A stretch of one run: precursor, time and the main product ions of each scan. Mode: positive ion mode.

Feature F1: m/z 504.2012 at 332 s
109.100  0.054, 119.088  0.052, 136.004  0.043, 139.008  0.041, 210.966  0.050, 225.983  0.066
242.987  0.180, 244.953  0.072, 256.899  0.041, 262.234  0.058, 298.036  0.063, 430.231  0.044
465.093  0.044, 504.200  1.000

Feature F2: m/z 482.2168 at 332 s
127.114  0.058, 134.988  0.059, 135.125  0.058, 144.098  0.070, 148.008  0.118, 160.004  0.070
161.132  0.073, 177.118  0.068, 184.074  0.538, 185.079  0.067, 199.149  0.068, 276.054  0.052
317.210  0.186, 318.220  0.084, 356.166  0.083, 365.319  0.056, 370.093  0.216, 371.091  0.079
383.329  0.058, 463.284  0.072, 464.291  0.076, 482.223  1.000

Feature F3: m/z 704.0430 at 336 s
184.074  1.000, 643.929  0.117, 644.002  0.420, 645.019  0.068

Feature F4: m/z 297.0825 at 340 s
225.044  0.409, 226.043  0.055, 227.025  0.105, 247.013  0.071, 248.990  0.063, 250.984  0.053
265.025  0.160, 266.036  0.054, 267.002  0.692, 268.000  0.073, 281.053  0.274, 282.054  0.053
283.030  1.000, 284.031  0.280, 285.025  0.130

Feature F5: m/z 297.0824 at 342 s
163.040  0.064, 225.047  0.621, 226.046  0.062, 227.013  0.180, 229.009  0.066, 248.991  0.065
265.025  0.112, 266.259  0.066, 266.995  0.365, 267.990  0.113, 281.048  0.124, 282.024  0.065
283.030  1.000, 284.033  0.225, 285.020  0.229

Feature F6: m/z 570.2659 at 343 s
184.077  0.055, 186.009  0.068, 252.941  0.058, 320.065  0.060, 320.883  0.060, 405.263  0.288
406.261  0.219, 458.083  0.070, 458.144  0.178, 568.309  0.090, 570.270  1.000

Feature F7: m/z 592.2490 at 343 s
242.982  0.042, 332.938  0.044, 342.040  0.042, 413.023  0.043, 481.111  0.059, 521.109  0.046
592.253  1.000

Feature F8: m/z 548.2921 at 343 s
135.079  0.056, 136.006  0.088, 156.009  0.049, 158.962  0.049, 166.027  0.056, 184.082  0.120
209.117  0.067, 209.977  0.074, 210.043  1.000, 211.056  0.078, 212.031  0.106, 233.183  0.101
254.077  0.085, 397.879  0.049, 420.952  0.054, 426.910  0.053, 436.145  0.062, 545.264  0.054

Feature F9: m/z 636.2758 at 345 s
103.038  0.024, 147.072  0.034, 184.081  0.037, 207.129  0.025, 270.000  0.027, 317.032  0.026
527.233  0.020, 636.279  1.000

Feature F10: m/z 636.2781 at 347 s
110.009  0.033, 147.070  0.034, 153.044  0.031, 161.092  0.034, 209.107  0.031, 210.047  0.202
283.178  0.034, 298.044  0.040, 298.987  0.036, 350.902  0.030, 430.120  0.041, 581.350  0.035
627.270  0.030, 636.276  1.000

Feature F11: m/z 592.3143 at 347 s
108.016  0.053, 108.992  0.103, 121.066  0.106, 127.016  0.050, 131.067  0.051, 135.124  0.042
147.084  0.070, 210.044  1.000, 211.044  0.186, 212.038  0.125, 233.185  0.064, 242.965  0.055
254.063  0.043, 277.221  0.061, 311.187  0.045, 480.179  0.113, 531.250  0.043, 539.286  0.044

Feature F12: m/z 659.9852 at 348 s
364.101  0.071, 426.132  0.046, 493.309  0.247, 494.308  0.053, 533.328  0.042, 546.171  0.061
546.205  0.049, 576.366  0.054, 658.324  1.000

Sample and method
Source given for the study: animalia
MS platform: maXis
Preparation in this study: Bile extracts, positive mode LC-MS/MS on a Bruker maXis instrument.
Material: bile
Method: positive mode LC-MS/MS, maXis
Study: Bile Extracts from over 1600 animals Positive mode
